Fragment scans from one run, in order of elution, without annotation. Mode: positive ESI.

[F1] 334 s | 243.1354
85.0972 130
86.1017 47
114.9569 46
158.9384 46
167.1335 63
167.9512 52
188.1095 41
200.7948 74
230.1565 54
243.1344 999

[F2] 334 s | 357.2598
142.9441 36
163.0766 201
172.9538 71
226.0717 38
272.0435 61
272.0908 54
345.0343 38
355.2077 38
355.2791 134
357.2597 999

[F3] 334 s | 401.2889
99.1148 89
105.0348 89
163.0757 258
226.8759 76
227.1324 139
366.0324 89
399.0733 83
399.1768 89
399.3140 112
401.2887 999

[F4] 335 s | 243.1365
85.1003 61
128.0598 59
183.1784 66
184.1465 59
204.0527 61
207.9592 55
213.9781 61
215.0226 92
226.2212 52
243.1363 999

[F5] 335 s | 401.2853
149.0572 67
163.0777 82
179.0040 89
239.0978 60
296.3184 102
359.0465 78
378.4054 65
399.2527 111
399.3051 73
401.2860 999

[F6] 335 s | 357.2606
83.0836 126
163.0801 169
164.9315 100
217.0797 106
238.8971 103
295.9024 103
341.2359 86
355.2325 86
355.2804 309
357.2609 999

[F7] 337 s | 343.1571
91.0469 69
105.0327 231
133.9674 64
163.0734 999
164.0778 244
165.0936 74
272.8516 59
299.9404 54
300.8919 52
341.1160 57

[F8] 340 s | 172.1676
84.0793 61
130.0618 124
131.9330 61
149.9354 46
153.1264 46
154.1579 40
172.1687 999

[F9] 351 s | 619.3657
105.0320 131
228.0977 93
352.0622 109
397.8559 118
479.4897 93
516.8516 93
568.8979 109
573.6807 109
617.2242 96
619.3673 999

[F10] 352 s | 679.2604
180.1538 65
296.9657 55
337.1036 383
338.1148 118
363.8878 53
365.1389 999
366.1342 69
367.1494 77
407.0612 53
659.2145 51

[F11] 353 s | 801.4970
155.0222 88
328.8260 125
337.1102 98
344.8598 142
484.6806 84
578.6435 84
602.2874 84
700.9290 108
797.5515 115
801.4952 999

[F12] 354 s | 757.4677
185.0694 94
196.9341 68
300.8512 74
337.1075 68
445.2246 80
507.2676 136
525.0981 91
536.2609 80
735.9312 68
757.4687 999

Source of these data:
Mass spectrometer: maXis
Study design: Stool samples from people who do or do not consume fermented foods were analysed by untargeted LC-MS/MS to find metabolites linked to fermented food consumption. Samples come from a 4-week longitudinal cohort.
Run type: pooled QC
Title: Danone fermentation study
